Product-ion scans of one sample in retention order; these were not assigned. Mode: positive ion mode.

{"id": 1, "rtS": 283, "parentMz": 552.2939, "mz": [184.0736, 552.2926, 104.1073, 534.2820, 185.0771, 86.0973, 125.0003, 258.1088, 105.1101, 277.1813], "rel_int": [100, 37, 32, 9, 5, 4, 4, 3, 2, 2]}

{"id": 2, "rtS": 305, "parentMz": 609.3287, "mz": [184.0739, 166.0867, 315.1568, 168.1021, 293.1856, 291.1707, 148.0757, 275.1759, 273.1598, 316.1589, 150.0915, 167.0890, 317.1708, 169.1059, 294.1898, 319.1859, 276.1805, 185.0752, 149.0779, 292.1750, 484.2421, 609.3240, 588.3653, 287.1613, 359.1622, 274.1626, 342.1507, 231.1503, 341.1474, 108.0814, 589.3721, 126.0913, 86.0969, 343.1644, 124.9997, 151.0968], "rel_int": [100, 79, 50, 48, 45, 27, 25, 18, 14, 12, 11, 11, 10, 8, 7, 6, 5, 5, 4, 4, 4, 4, 4, 3, 3, 3, 3, 3, 3, 3, 3, 2, 2, 2, 2, 2]}

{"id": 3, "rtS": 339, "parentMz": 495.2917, "mz": [413.3172, 414.3185, 368.2975, 261.1605, 493.1099, 263.1764, 198.1238, 209.1286, 369.2930, 493.3262, 275.1751, 184.0734, 284.2384, 375.1881, 414.2068, 132.0798, 130.0854, 148.1129, 84.0812, 123.0781], "rel_int": [100, 28, 14, 11, 7, 6, 6, 6, 6, 6, 6, 5, 5, 5, 5, 5, 5, 5, 4, 4]}

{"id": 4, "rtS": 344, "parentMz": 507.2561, "mz": [507.2553, 184.0721, 505.2732, 225.1025, 135.1206], "rel_int": [100, 11, 7, 6, 6]}

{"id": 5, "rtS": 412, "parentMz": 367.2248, "mz": [365.2680, 347.2611, 155.0103, 365.2050, 348.2644, 165.0897, 179.1425, 146.0957, 161.1334, 98.9849, 122.0974, 143.0888, 119.0846], "rel_int": [100, 28, 8, 7, 6, 5, 4, 4, 4, 4, 4, 4, 4]}

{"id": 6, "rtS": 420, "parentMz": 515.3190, "mz": [515.3200, 327.2920, 328.2951], "rel_int": [100, 11, 5]}

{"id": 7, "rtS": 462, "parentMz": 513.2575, "mz": [198.9743, 421.2101, 513.2562, 339.2917, 422.2153, 104.1075, 340.2950, 216.9839, 423.2205, 184.0746, 155.0105, 200.9834, 121.1007, 95.0872, 209.0847], "rel_int": [100, 79, 29, 25, 21, 11, 7, 6, 6, 5, 4, 4, 4, 4, 4]}

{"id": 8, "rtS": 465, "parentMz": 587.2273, "mz": [587.2269, 483.2168, 511.2163, 543.2416, 484.2215, 528.2101, 485.2268, 527.2080, 482.2095, 544.2430, 455.2198, 529.2208, 513.2244, 512.2165, 545.2633, 499.2149, 457.2309, 500.2201, 488.2316, 481.1979, 159.1163], "rel_int": [100, 14, 11, 11, 8, 8, 7, 7, 7, 6, 4, 4, 4, 4, 4, 3, 3, 3, 3, 3, 3]}

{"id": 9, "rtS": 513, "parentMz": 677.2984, "mz": [581.2427, 637.3045, 582.2466, 525.1794, 638.3058, 393.0877, 526.1821, 375.2282, 469.1179, 337.0247, 583.2512, 639.3008, 184.0728, 675.4282, 675.4675, 394.0876, 239.0454, 147.1195, 621.3877], "rel_int": [100, 59, 27, 24, 17, 17, 6, 5, 5, 5, 5, 4, 4, 3, 3, 3, 2, 2, 2]}

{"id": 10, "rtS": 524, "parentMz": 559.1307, "mz": [559.1303, 465.2276, 557.2789, 198.9766, 486.4366, 123.1158], "rel_int": [100, 8, 8, 7, 6, 5]}

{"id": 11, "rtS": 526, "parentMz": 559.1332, "mz": [559.1293, 486.4306, 123.1163, 198.9739, 487.4290, 237.1151, 227.0434, 184.8868, 225.0409], "rel_int": [100, 8, 5, 4, 4, 3, 3, 3, 3]}

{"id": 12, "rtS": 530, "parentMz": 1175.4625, "mz": [587.2289, 589.2439, 588.2332, 590.2466, 591.2520], "rel_int": [100, 89, 41, 30, 8]}

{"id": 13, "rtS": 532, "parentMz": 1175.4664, "mz": [587.2294, 589.2441, 588.2321, 590.2482, 591.2522], "rel_int": [100, 93, 38, 35, 9]}

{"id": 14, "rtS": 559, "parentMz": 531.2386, "mz": [529.2233, 531.2392, 456.2324, 458.2460, 457.2363, 459.2543, 441.2102, 443.2235, 442.2126, 444.2264, 460.2608, 501.2310], "rel_int": [100, 92, 16, 12, 9, 5, 5, 4, 4, 3, 3, 3]}

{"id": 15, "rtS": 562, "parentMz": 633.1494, "mz": [633.1500, 494.4955, 184.8877, 495.4980, 373.0968, 357.0626], "rel_int": [100, 11, 5, 3, 3, 3]}

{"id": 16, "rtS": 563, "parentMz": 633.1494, "mz": [633.1505, 494.4955, 357.0716, 224.0633, 495.4987, 223.0639, 299.0596, 301.0552, 268.9969, 242.8503, 285.0096, 356.0686, 226.9492], "rel_int": [100, 11, 4, 2, 2, 2, 2, 2, 2, 2, 2, 2, 2]}

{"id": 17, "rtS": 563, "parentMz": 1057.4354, "mz": [529.2250, 530.2271, 531.2400, 532.2402], "rel_int": [100, 36, 23, 6]}

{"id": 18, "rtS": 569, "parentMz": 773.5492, "mz": [184.0741, 607.2944, 362.2349, 426.2536, 756.5386, 312.2880, 755.5554, 608.2899, 134.0472, 185.0789, 197.1933, 737.5270, 342.7733, 408.2402, 407.2597], "rel_int": [100, 20, 19, 13, 11, 10, 10, 7, 6, 6, 6, 6, 6, 5, 5]}

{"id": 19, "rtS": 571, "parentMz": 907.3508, "mz": [907.3502, 515.1948, 305.9849], "rel_int": [100, 1, 1]}

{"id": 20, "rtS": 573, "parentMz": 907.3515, "mz": [907.3503, 515.1974, 305.9795], "rel_int": [100, 1, 1]}

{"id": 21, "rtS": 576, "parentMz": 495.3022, "mz": [495.2984, 184.8892, 242.8477, 135.0041, 104.1064, 252.8786, 493.2291], "rel_int": [100, 12, 6, 5, 5, 5, 5]}

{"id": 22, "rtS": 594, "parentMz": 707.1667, "mz": [707.1700, 184.0740, 226.9515, 705.4718, 355.0714, 158.9642, 184.8921, 200.9536, 216.9225], "rel_int": [100, 7, 4, 4, 4, 3, 3, 3, 3]}

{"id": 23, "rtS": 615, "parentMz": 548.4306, "mz": [548.4307, 184.8905, 320.2229, 284.8088, 216.9242, 90.9771, 158.9640], "rel_int": [100, 16, 11, 7, 7, 7, 6]}

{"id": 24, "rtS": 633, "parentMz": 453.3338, "mz": [187.0367, 188.0393, 184.8888, 205.0486, 216.9232, 90.9758, 80.9484, 237.1151], "rel_int": [100, 15, 13, 10, 9, 8, 8, 5]}

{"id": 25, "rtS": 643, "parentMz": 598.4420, "mz": [598.4437, 356.2179, 357.2208, 158.9640, 226.9520, 200.9511, 370.2323, 90.9772, 287.1969], "rel_int": [100, 70, 14, 8, 6, 5, 3, 2, 2]}

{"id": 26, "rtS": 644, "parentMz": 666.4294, "mz": [598.4403, 599.4462, 226.9525, 356.2185, 158.9646, 600.4460, 90.9786, 357.2256, 218.9202, 311.2919], "rel_int": [100, 62, 32, 29, 13, 10, 6, 6, 5, 5]}

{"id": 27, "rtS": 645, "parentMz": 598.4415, "mz": [598.4420, 356.2179, 226.9529, 158.9635, 357.2202, 200.9521, 90.9771, 358.2233, 135.0038], "rel_int": [100, 69, 16, 12, 10, 10, 4, 3, 3]}

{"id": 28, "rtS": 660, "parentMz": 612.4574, "mz": [612.4570, 370.2321, 216.9203, 609.3352, 610.3379, 226.9507, 371.2343, 135.0013, 158.9656, 80.9463, 270.9757, 200.9546, 206.8919, 90.9766], "rel_int": [100, 54, 31, 19, 14, 13, 11, 8, 7, 7, 6, 6, 5, 5]}

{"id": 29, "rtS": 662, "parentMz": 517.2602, "mz": [517.2617, 488.2191, 90.9772, 176.0666, 216.9220, 226.9525, 158.9628, 489.2577, 515.3537, 123.0422], "rel_int": [100, 14, 8, 8, 6, 6, 6, 5, 5, 4]}

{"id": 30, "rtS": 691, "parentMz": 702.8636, "mz": [226.9518, 634.4067, 635.4086, 158.9637, 636.4119, 362.9265, 227.9554, 90.9760, 164.9214, 396.2138, 430.9156, 363.9262, 142.9410, 294.9416], "rel_int": [100, 72, 28, 17, 12, 11, 7, 6, 6, 6, 5, 4, 3, 3]}

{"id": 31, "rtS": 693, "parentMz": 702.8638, "mz": [226.9511, 634.4064, 158.9652, 635.4125, 362.9268, 636.4200, 90.9771, 294.9409, 396.2131, 430.9111, 200.9512, 227.9530, 637.4127], "rel_int": [100, 85, 30, 21, 20, 13, 6, 5, 4, 4, 4, 3, 3]}

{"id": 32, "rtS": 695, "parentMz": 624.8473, "mz": [622.0282, 216.9227, 226.9509, 158.9651, 623.0281, 539.9996, 218.9199, 90.9763, 558.0096, 393.9754, 621.4029, 200.9534], "rel_int": [100, 46, 41, 27, 17, 12, 11, 10, 6, 6, 6, 4]}

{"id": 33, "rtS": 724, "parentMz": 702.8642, "mz": [226.9514, 634.4109, 158.9639, 635.4109, 362.9256, 636.4109, 294.9395, 227.9534, 90.9764, 430.9139, 396.2136, 298.0263], "rel_int": [100, 39, 30, 16, 10, 6, 5, 4, 4, 3, 3, 2]}

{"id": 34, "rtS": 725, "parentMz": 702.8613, "mz": [226.9519, 634.4077, 158.9639, 362.9263, 635.4135, 90.9766, 430.9183, 636.4142, 294.9380, 227.9557, 363.9323, 637.4091, 431.9125], "rel_int": [100, 43, 30, 19, 17, 11, 6, 5, 4, 3, 3, 2, 2]}

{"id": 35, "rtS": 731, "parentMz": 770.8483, "mz": [226.9513, 362.9258, 158.9633, 634.4080, 430.9133, 294.9397, 635.4088, 702.4045, 90.9757, 227.9544, 636.4197], "rel_int": [100, 34, 23, 22, 15, 10, 7, 4, 4, 3, 2]}

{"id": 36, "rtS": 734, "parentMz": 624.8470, "mz": [622.0278, 226.9519, 216.9235, 158.9643, 90.9767, 623.0323, 218.9192, 540.0098, 352.8997, 559.5239, 354.8969, 477.9893], "rel_int": [100, 82, 44, 28, 19, 11, 9, 8, 5, 5, 4, 3]}

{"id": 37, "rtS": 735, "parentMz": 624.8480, "mz": [226.9518, 622.0306, 158.9647, 216.9236, 90.9760, 218.9195, 623.0309, 558.0159, 200.9516, 352.8998, 540.0095, 227.9532, 181.0879, 477.9830, 197.0799, 415.9673], "rel_int": [100, 100, 64, 58, 22, 19, 16, 10, 10, 10, 8, 6, 6, 5, 4, 4]}

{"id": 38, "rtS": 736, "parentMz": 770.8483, "mz": [226.9523, 362.9270, 634.4100, 158.9640, 430.9155, 635.4102, 227.9544, 90.9769, 294.9382, 636.4086, 363.9269, 228.9576, 200.9558], "rel_int": [100, 25, 21, 17, 8, 8, 6, 6, 5, 5, 3, 2, 2]}

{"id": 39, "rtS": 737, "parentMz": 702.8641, "mz": [226.9524, 634.4094, 158.9640, 635.4120, 362.9249, 636.4108, 90.9765, 294.9402, 216.9238, 430.9088, 227.9539, 363.9309, 396.2181], "rel_int": [100, 40, 22, 20, 17, 6, 6, 5, 3, 3, 3, 2, 2]}

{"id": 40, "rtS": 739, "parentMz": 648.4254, "mz": [648.4247, 410.2328, 226.9521, 164.9223, 200.9534, 646.4141, 216.9235, 158.9648, 396.2139, 411.2351, 436.2145, 232.9074], "rel_int": [100, 21, 10, 4, 3, 3, 3, 3, 3, 2, 2, 1]}

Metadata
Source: Kyphosus
MS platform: maXis
Gut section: hindgut 2
Method: polar C18, ESI positive, DDA, maXis HD
Material: gut digesta
Extract: 50% MeOH/H2O
Project: Fishgut Samples from Kona June 2019
Keywords: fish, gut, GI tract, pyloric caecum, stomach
